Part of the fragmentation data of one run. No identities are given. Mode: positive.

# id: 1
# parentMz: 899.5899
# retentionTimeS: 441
idx          m/e          Relative
--------------------------------------
1            115.0745     4
2            123.0411     4
3            123.0806     4
4            137.0571     4
5            179.0675     3
6            195.0977     4
7            209.0773     5
8            223.0931     3
9            237.1087     3
10           253.1374     3
11           255.1181     4
12           265.1423     3
13           311.1464     4
14           899.5909     100
//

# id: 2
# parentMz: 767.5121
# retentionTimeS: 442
idx          m/e          Relative
--------------------------------------
1            97.0656      1
2            123.0795     1
3            137.0567     1
4            181.0827     1
5            197.0781     1
6            209.0804     1
7            211.0947     1
8            223.0894     1
9            235.1321     1
10           237.1063     1
11           267.1201     1
12           767.5118     100
//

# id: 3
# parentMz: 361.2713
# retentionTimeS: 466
idx          m/e          Relative
--------------------------------------
1            101.0588     6
2            109.1012     11
3            113.0596     7
4            115.0759     12
5            123.0798     14
6            127.0773     5
7            137.0620     8
8            137.0946     12
9            149.0955     8
10           179.1085     8
11           213.1104     5
12           305.1366     6
13           305.2200     5
14           361.2712     100
//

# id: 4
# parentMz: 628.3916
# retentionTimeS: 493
idx          m/e          Relative
--------------------------------------
1            123.0415     15
2            133.0852     5
3            137.0563     6
4            181.0822     11
5            195.0994     7
6            197.0785     11
7            209.0796     7
8            255.1198     8
9            283.2617     35
10           284.2659     11
11           323.1465     6
12           325.1604     7
13           329.1570     7
14           628.3896     100
//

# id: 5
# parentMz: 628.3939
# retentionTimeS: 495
idx          m/e          Relative
--------------------------------------
1            123.0412     8
2            123.0814     4
3            133.0855     4
4            137.0566     4
5            183.0612     4
6            197.0778     6
7            209.0782     6
8            223.0923     4
9            283.2629     42
10           284.2658     9
11           311.1470     4
12           329.1575     4
13           625.3810     5
14           628.3884     100
//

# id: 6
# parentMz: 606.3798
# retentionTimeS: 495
idx          m/e          Relative
--------------------------------------
1            89.0600      4
2            123.0423     9
3            123.0799     4
4            133.0856     7
5            137.0562     5
6            181.0845     4
7            195.1015     3
8            197.0788     4
9            209.0785     4
10           283.2637     60
11           284.2644     13
12           603.3651     5
13           603.8687     4
14           606.3762     100
//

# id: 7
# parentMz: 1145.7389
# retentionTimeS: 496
idx          m/e          Relative
--------------------------------------
1            123.0799     1
2            133.0851     1
3            181.0818     1
4            197.0807     1
5            209.0787     1
6            255.1204     1
7            271.1205     1
8            283.2631     2
9            284.2676     1
10           622.0251     1
11           1013.6639    1
12           1057.6837    2
13           1058.6796    1
14           1145.7371    100
//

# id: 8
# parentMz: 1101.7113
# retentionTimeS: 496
idx          m/e          Relative
--------------------------------------
1            113.0608     1
2            123.0421     1
3            133.0856     1
4            181.0832     1
5            195.1029     1
6            197.0782     1
7            253.1020     1
8            255.1222     1
9            271.1146     1
10           283.2607     2
11           284.2617     1
12           622.0318     1
13           1013.6496    1
14           1101.7103    100
//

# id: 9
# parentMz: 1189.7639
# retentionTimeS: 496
idx          m/e          Relative
--------------------------------------
1            97.0669      1
2            123.0820     1
3            125.0587     1
4            133.0844     1
5            181.0827     1
6            283.2633     1
7            284.2662     3
8            622.0291     1
9            1057.6904    1
10           1058.6936    1
11           1101.7047    2
12           1102.7266    1
13           1187.7181    1
14           1189.7638    100
//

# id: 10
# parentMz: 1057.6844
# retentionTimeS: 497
idx          m/e          Relative
--------------------------------------
1            123.0418     1
2            123.0811     1
3            133.0853     1
4            137.0571     1
5            283.2662     1
6            284.2641     1
7            622.0240     1
8            1057.6840    100
//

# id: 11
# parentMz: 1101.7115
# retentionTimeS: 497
idx          m/e          Relative
--------------------------------------
1            123.0426     1
2            133.0842     1
3            197.0783     1
4            283.2623     1
5            284.2677     1
6            1013.6494    1
7            1101.7102    100
//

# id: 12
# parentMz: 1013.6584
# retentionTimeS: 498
idx          m/e          Relative
--------------------------------------
1            99.0437      1
2            123.0416     1
3            133.0841     1
4            197.0771     1
5            209.0750     1
6            283.2649     1
7            284.2677     1
8            622.0248     1
9            1013.6580    100
//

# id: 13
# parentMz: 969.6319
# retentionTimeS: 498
idx          m/e          Relative
--------------------------------------
1            101.0596     1
2            123.0429     1
3            137.0586     1
4            181.0833     1
5            193.0837     1
6            195.0999     1
7            197.0792     1
8            253.1056     1
9            255.1194     1
10           283.2647     1
11           284.2621     1
12           415.1858     1
13           517.2581     1
14           969.6319     100
//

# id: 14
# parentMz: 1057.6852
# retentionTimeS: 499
idx          m/e          Relative
--------------------------------------
1            123.0415     1
2            123.0829     1
3            133.0870     1
4            197.0782     1
5            237.1077     1
6            283.2641     2
7            284.2646     1
8            969.6315     1
9            1057.6864    100
//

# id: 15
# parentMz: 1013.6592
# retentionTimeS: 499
idx          m/e          Relative
--------------------------------------
1            123.0415     1
2            133.0866     1
3            283.2643     1
4            284.2670     1
5            1013.6581    100
//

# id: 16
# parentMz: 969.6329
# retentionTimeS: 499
idx          m/e          Relative
--------------------------------------
1            123.0442     1
2            123.0820     1
3            283.2646     1
4            284.2664     1
5            969.6332     100
//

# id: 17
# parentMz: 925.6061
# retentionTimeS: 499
idx          m/e          Relative
--------------------------------------
1            123.0413     1
2            123.0790     1
3            197.0771     1
4            283.1186     1
5            283.2639     1
6            284.2640     1
7            295.1514     1
8            489.2260     1
9            925.6073     100
//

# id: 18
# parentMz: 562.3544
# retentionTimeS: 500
idx          m/e          Relative
--------------------------------------
1            123.0785     4
2            133.0854     10
3            137.0569     6
4            181.0833     5
5            197.0798     5
6            209.0779     8
7            237.1112     4
8            255.1183     5
9            271.1162     5
10           283.2635     74
11           284.2649     18
12           559.3484     6
13           559.3931     5
14           562.3503     100
//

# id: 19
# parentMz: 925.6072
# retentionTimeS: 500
idx          m/e          Relative
--------------------------------------
1            97.0648      1
2            123.0412     1
3            123.0802     1
4            137.0581     1
5            181.0817     1
6            195.1012     1
7            197.0809     1
8            209.0783     1
9            211.0945     1
10           223.0964     1
11           255.1208     1
12           283.2621     1
13           284.2658     1
14           925.6070     100
//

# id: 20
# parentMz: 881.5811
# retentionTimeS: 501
idx          m/e          Relative
--------------------------------------
1            123.0421     2
2            123.0812     1
3            181.0831     1
4            197.0783     1
5            209.0756     1
6            211.0930     1
7            237.1071     1
8            255.1207     1
9            283.2617     1
10           284.2665     1
11           329.1585     1
12           477.2311     1
13           879.5239     1
14           881.5806     100
//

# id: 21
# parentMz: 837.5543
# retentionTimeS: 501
idx          m/e          Relative
--------------------------------------
1            97.0643      2
2            123.0417     2
3            123.0804     1
4            137.0571     2
5            181.0837     2
6            195.1026     2
7            197.0781     1
8            211.0935     2
9            255.1230     1
10           425.2100     1
11           459.2121     1
12           461.2369     1
13           835.4534     1
14           837.5548     100
//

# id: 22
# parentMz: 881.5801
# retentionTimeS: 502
idx          m/e          Relative
--------------------------------------
1            123.0414     2
2            123.0801     1
3            181.0835     1
4            195.0989     1
5            197.0773     1
6            209.0783     1
7            211.0955     1
8            237.1086     1
9            255.1194     1
10           279.1231     1
11           283.2622     1
12           284.2649     1
13           461.2361     1
14           881.5802     100
//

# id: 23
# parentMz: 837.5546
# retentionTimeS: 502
idx          m/e          Relative
--------------------------------------
1            97.0655      1
2            123.0411     2
3            123.0796     1
4            139.0764     1
5            179.1069     1
6            181.0831     1
7            184.0742     1
8            195.0992     1
9            197.0794     2
10           209.0808     2
11           237.1096     2
12           329.1577     1
13           459.2181     1
14           837.5549     100
//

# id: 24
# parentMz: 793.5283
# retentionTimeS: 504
idx          m/e          Relative
--------------------------------------
1            123.0413     4
2            137.0567     4
3            181.0835     3
4            195.0992     4
5            197.0788     3
6            209.0775     3
7            223.0923     3
8            235.1321     3
9            255.1213     3
10           295.1531     4
11           329.1564     3
12           357.1484     3
13           385.1799     2
14           793.5277     100
//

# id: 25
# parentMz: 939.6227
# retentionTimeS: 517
idx          m/e          Relative
--------------------------------------
1            123.0409     3
2            123.0805     1
3            137.0572     1
4            179.1047     1
5            181.0809     1
6            193.0828     2
7            209.0779     2
8            253.1017     1
9            255.1225     1
10           283.2640     2
11           284.2659     2
12           459.2168     1
13           937.6054     2
14           939.6223     100
//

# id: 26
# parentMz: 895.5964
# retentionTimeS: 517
idx          m/e          Relative
--------------------------------------
1            123.0397     2
2            165.0894     1
3            181.0849     1
4            197.0778     1
5            209.0786     2
6            237.1094     1
7            251.1266     1
8            255.1212     1
9            281.1352     1
10           283.2636     1
11           284.2668     1
12           329.1590     1
13           893.5787     2
14           895.5962     100
//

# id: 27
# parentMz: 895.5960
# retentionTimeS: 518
idx          m/e          Relative
--------------------------------------
1            123.0414     1
2            123.0811     1
3            137.0561     1
4            181.0839     1
5            193.0814     1
6            197.0813     1
7            209.0796     1
8            237.1090     1
9            255.1187     1
10           283.2597     2
11           284.2649     1
12           295.1495     1
13           893.5788     2
14           895.5956     100
//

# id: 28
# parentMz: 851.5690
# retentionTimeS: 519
idx          m/e          Relative
--------------------------------------
1            123.0418     1
2            123.0810     1
3            137.0584     1
4            139.0743     1
5            181.0837     1
6            195.0990     1
7            197.0782     1
8            209.0791     1
9            253.1041     1
10           271.1160     1
11           283.2635     1
12           284.2664     1
13           849.5535     1
14           851.5699     100
//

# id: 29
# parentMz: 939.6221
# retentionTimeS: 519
idx          m/e          Relative
--------------------------------------
1            113.0593     4
2            123.0415     4
3            123.0811     5
4            137.0568     4
5            197.0782     7
6            209.0832     4
7            237.1085     5
8            253.1057     4
9            255.1210     5
10           267.1230     3
11           622.0341     4
12           937.4568     4
13           937.5994     5
14           939.6206     100
//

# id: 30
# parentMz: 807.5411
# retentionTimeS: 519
idx          m/e          Relative
--------------------------------------
1            97.0655      1
2            123.0417     2
3            123.0808     1
4            181.0831     1
5            195.1010     1
6            197.0773     1
7            209.0784     1
8            223.0928     1
9            283.2625     1
10           284.2701     1
11           425.2154     1
12           443.2232     1
13           805.5228     1
14           807.5437     100
//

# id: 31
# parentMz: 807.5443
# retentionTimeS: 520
idx          m/e          Relative
--------------------------------------
1            123.0414     1
2            181.0822     1
3            197.0779     1
4            283.2628     1
5            284.2661     1
6            805.5207     1
7            807.5443     100
//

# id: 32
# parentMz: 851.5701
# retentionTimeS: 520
idx          m/e          Relative
--------------------------------------
1            123.0423     1
2            137.0572     1
3            181.0849     1
4            193.0837     1
5            195.0994     1
6            197.0785     1
7            211.0951     1
8            223.0941     1
9            255.1206     1
10           283.2631     1
11           284.2675     1
12           459.2215     1
13           849.5519     1
14           851.5695     100
//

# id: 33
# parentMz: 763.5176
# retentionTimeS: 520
idx          m/e          Relative
--------------------------------------
1            123.0418     1
2            137.0568     1
3            181.0833     1
4            197.0778     1
5            209.0774     1
6            211.0936     1
7            255.1215     1
8            283.2639     1
9            284.2669     1
10           443.2215     1
11           455.3329     1
12           459.2255     1
13           761.5018     1
14           763.5170     100
//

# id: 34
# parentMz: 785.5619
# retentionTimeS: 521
idx          m/e          Relative
--------------------------------------
1            89.0604      4
2            123.0420     5
3            123.0806     4
4            133.0855     6
5            181.0827     3
6            184.0735     54
7            185.0778     4
8            195.0985     5
9            197.0775     4
10           237.1092     3
11           255.1191     4
12           283.2634     100
13           284.2665     24
14           782.5654     4
//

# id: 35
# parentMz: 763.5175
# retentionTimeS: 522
idx          m/e          Relative
--------------------------------------
1            123.0420     1
2            137.0585     1
3            283.2635     1
4            284.2664     1
5            329.1546     1
6            403.1943     1
7            763.5174     100
//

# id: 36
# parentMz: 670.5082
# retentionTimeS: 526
idx          m/e          Relative
--------------------------------------
1            123.0424     20
2            123.0804     9
3            137.0562     10
4            169.0854     6
5            181.0843     7
6            209.0785     11
7            223.0938     7
8            255.1196     8
9            283.2637     100
10           284.2668     20
11           311.1490     6
12           323.1480     7
13           367.1711     7
14           369.1876     6
//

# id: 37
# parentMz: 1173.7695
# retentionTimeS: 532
idx          m/e          Relative
--------------------------------------
1            97.0649      2
2            123.0420     1
3            123.0815     2
4            125.0950     1
5            137.0589     1
6            157.0858     1
7            197.0783     1
8            251.1313     1
9            255.1213     2
10           311.1429     1
11           311.2973     1
12           622.0282     2
13           669.3424     1
14           1173.7690    100
//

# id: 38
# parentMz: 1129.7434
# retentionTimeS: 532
idx          m/e          Relative
--------------------------------------
1            97.0630      1
2            123.0415     1
3            123.0801     2
4            137.0962     1
5            139.0750     1
6            181.0834     1
7            193.0847     1
8            197.0804     1
9            211.0965     1
10           255.1207     1
11           311.2950     2
12           312.3007     1
13           622.0267     1
14           1129.7428    100
//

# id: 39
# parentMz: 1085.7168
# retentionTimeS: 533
idx          m/e          Relative
--------------------------------------
1            97.0626      1
2            123.0417     1
3            133.0868     1
4            137.0586     1
5            177.1079     1
6            181.0837     1
7            195.0958     1
8            211.0919     1
9            279.1204     1
10           311.1431     1
11           311.2924     2
12           325.1605     1
13           622.0235     1
14           1085.7158    100
//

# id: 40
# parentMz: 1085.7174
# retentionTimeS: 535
idx          m/e          Relative
--------------------------------------
1            113.0618     1
2            123.0806     1
3            137.0581     1
4            181.0842     1
5            195.0995     1
6            197.0804     1
7            209.0790     1
8            311.2985     1
9            312.3020     1
10           339.1416     1
11           622.0275     1
12           997.6598     1
13           1083.5901    1
14           1085.7164    100
//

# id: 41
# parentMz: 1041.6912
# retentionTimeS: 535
idx          m/e          Relative
--------------------------------------
1            123.0421     2
2            133.0857     1
3            137.0574     1
4            179.1067     1
5            181.0833     1
6            193.0852     1
7            197.0778     1
8            251.1277     1
9            255.1214     1
10           295.1529     1
11           311.2926     1
12           312.2980     1
13           529.2505     1
14           1041.6904    100
//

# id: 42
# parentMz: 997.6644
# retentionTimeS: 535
idx          m/e          Relative
--------------------------------------
1            123.0411     2
2            133.0881     1
3            137.0574     1
4            181.0847     2
5            195.0990     1
6            197.0774     1
7            237.1097     1
8            267.1219     1
9            311.2954     2
10           312.2974     2
11           485.2379     1
12           622.0243     1
13           995.4982     1
14           997.6634     100
//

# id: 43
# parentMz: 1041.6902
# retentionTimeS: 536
idx          m/e          Relative
--------------------------------------
1            97.0648      1
2            123.0421     1
3            123.0803     1
4            133.0854     1
5            137.0560     1
6            197.0797     1
7            211.0915     1
8            255.1207     1
9            267.1192     1
10           311.2939     1
11           312.2975     1
12           1037.6975    1
13           1038.6963    1
14           1041.6907    100
//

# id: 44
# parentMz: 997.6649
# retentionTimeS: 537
idx          m/e          Relative
--------------------------------------
1            133.0892     1
2            137.0578     1
3            193.0854     1
4            195.0998     1
5            197.0788     1
6            209.0771     1
7            237.1064     1
8            255.1183     1
9            269.1333     1
10           311.2908     1
11           312.2951     1
12           622.0289     1
13           643.3265     1
14           997.6637     100
//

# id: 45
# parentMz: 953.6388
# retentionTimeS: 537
idx          m/e          Relative
--------------------------------------
1            123.0413     1
2            123.0806     1
3            137.0594     1
4            157.0869     1
5            181.0843     2
6            209.0815     1
7            211.0935     2
8            221.1133     1
9            255.1209     1
10           267.1201     1
11           369.1893     1
12           515.2432     1
13           622.0270     1
14           953.6390     100
//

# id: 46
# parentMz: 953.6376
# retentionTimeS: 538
idx          m/e          Relative
--------------------------------------
1            99.0437      1
2            123.0402     2
3            123.0803     1
4            137.0580     1
5            179.1030     1
6            181.0843     2
7            195.0995     1
8            197.0769     1
9            253.1027     1
10           255.1201     1
11           295.1515     1
12           311.2934     1
13           951.6160     1
14           953.6372     100
//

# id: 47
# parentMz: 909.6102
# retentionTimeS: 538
idx          m/e          Relative
--------------------------------------
1            123.0416     3
2            123.0801     2
3            137.0577     1
4            181.0837     2
5            195.0989     1
6            197.0798     2
7            237.1129     2
8            253.1054     1
9            255.1210     2
10           351.1811     1
11           415.1902     1
12           477.2377     1
13           907.5842     2
14           909.6128     100
//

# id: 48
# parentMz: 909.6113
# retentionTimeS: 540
idx          m/e          Relative
--------------------------------------
1            123.0411     2
2            123.0807     2
3            181.0827     2
4            195.1011     2
5            197.0796     2
6            209.0802     2
7            237.1091     2
8            255.1204     1
9            283.1142     1
10           329.1622     1
11           415.1874     2
12           455.2196     2
13           517.2674     1
14           909.6138     100
//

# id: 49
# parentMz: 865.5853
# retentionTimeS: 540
idx          m/e          Relative
--------------------------------------
1            123.0429     3
2            123.0801     2
3            137.0575     4
4            179.1056     2
5            181.0855     2
6            195.0982     2
7            197.0784     4
8            209.0794     3
9            255.1218     4
10           385.1829     3
11           473.2396     3
12           603.5344     3
13           863.5723     5
14           865.5862     100
//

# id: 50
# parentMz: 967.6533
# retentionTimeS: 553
idx          m/e          Relative
--------------------------------------
1            123.0418     4
2            123.0788     5
3            137.0581     4
4            195.0968     3
5            209.0783     3
6            237.1089     3
7            253.1039     3
8            269.1328     3
9            311.2930     5
10           312.2993     2
11           473.2267     3
12           515.2412     3
13           965.6295     3
14           967.6550     100
//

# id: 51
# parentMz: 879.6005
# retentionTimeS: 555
idx          m/e          Relative
--------------------------------------
1            97.0659      1
2            123.0424     2
3            123.0790     2
4            195.1003     2
5            197.0795     2
6            209.0765     2
7            211.0951     2
8            223.0942     1
9            237.1103     1
10           253.1050     2
11           255.1195     2
12           403.1962     1
13           459.2232     1
14           879.6021     100
//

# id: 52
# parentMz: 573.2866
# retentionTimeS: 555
idx          m/e          Relative
--------------------------------------
1            123.0412     67
2            123.0818     32
3            137.0562     52
4            181.0846     60
5            193.0840     32
6            197.0783     40
7            209.0800     33
8            237.1100     34
9            255.1222     33
10           267.1204     32
11           269.1367     27
12           311.1463     27
13           313.1614     38
14           329.1560     100
//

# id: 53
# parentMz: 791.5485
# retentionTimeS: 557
idx          m/e          Relative
--------------------------------------
1            123.0416     3
2            123.0800     1
3            137.0576     2
4            181.0840     2
5            184.0724     2
6            195.1008     2
7            197.0778     2
8            209.0788     2
9            237.1079     1
10           255.1206     1
11           329.1553     1
12           387.2002     1
13           415.1909     2
14           791.5494     100
//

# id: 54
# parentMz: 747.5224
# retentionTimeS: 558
idx          m/e          Relative
--------------------------------------
1            123.0414     3
2            137.0576     1
3            181.0836     1
4            195.0995     1
5            197.0780     2
6            209.0793     1
7            211.0939     1
8            255.1186     1
9            329.1558     2
10           385.1816     1
11           387.2009     1
12           403.1925     1
13           427.2317     1
14           747.5223     100
//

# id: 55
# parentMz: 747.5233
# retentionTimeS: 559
idx          m/e          Relative
--------------------------------------
1            123.0414     2
2            137.0572     1
3            181.0836     1
4            184.0738     1
5            195.0982     1
6            197.0783     1
7            209.0787     1
8            211.0936     1
9            237.1116     1
10           255.1210     2
11           329.1567     1
12           385.1824     1
13           387.1967     1
14           747.5227     100
//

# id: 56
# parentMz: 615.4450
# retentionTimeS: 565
idx          m/e          Relative
--------------------------------------
1            123.0416     22
2            137.0572     10
3            181.0834     10
4            197.0772     8
5            209.0772     9
6            223.0970     6
7            237.1106     8
8            255.1206     10
9            295.1501     8
10           311.1461     8
11           313.1620     8
12           329.1581     21
13           341.1557     8
14           615.4453     100
//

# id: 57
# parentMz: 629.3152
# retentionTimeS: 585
idx          m/e          Relative
--------------------------------------
1            97.0654      36
2            123.0416     68
3            137.0573     69
4            181.0831     50
5            183.0623     41
6            195.1003     32
7            197.0794     54
8            209.0768     59
9            237.1084     62
10           255.1202     38
11           311.1475     42
12           325.1636     31
13           329.1561     100
14           341.1560     57
//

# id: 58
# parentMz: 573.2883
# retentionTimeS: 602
idx          m/e          Relative
--------------------------------------
1            123.0416     100
2            123.0798     61
3            137.0573     53
4            179.1051     40
5            181.0843     64
6            195.0989     53
7            197.0786     56
8            209.0780     29
9            237.1096     44
10           255.1198     50
11           311.1475     32
12           313.1620     69
13           329.1571     98
14           571.4687     77
//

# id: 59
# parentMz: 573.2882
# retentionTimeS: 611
idx          m/e          Relative
--------------------------------------
1            123.0413     100
2            123.0797     53
3            137.0571     59
4            181.0838     78
5            183.0646     36
6            195.1000     33
7            197.0779     43
8            209.0785     39
9            237.1099     50
10           255.1196     66
11           313.1586     55
12           329.1558     86
13           571.3042     36
14           571.4678     72
//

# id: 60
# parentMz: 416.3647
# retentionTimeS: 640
idx          m/e          Relative
--------------------------------------
1            121.1011     3
2            123.0805     7
3            124.0858     3
4            149.0947     3
5            150.0673     22
6            151.0754     100
7            152.0803     17
8            165.0910     3
9            169.0849     3
10           177.0907     8
11           191.1065     21
12           192.1078     3
13           205.1207     3
14           416.3652     25
//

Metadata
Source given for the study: food metagenome
Acquired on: maXis
Study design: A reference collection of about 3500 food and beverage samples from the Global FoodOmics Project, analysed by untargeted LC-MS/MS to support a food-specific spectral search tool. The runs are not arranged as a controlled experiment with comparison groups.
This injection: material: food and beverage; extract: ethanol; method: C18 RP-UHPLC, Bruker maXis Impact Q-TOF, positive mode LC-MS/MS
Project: Global Foodomics dataset 3500
Tags: food
Repository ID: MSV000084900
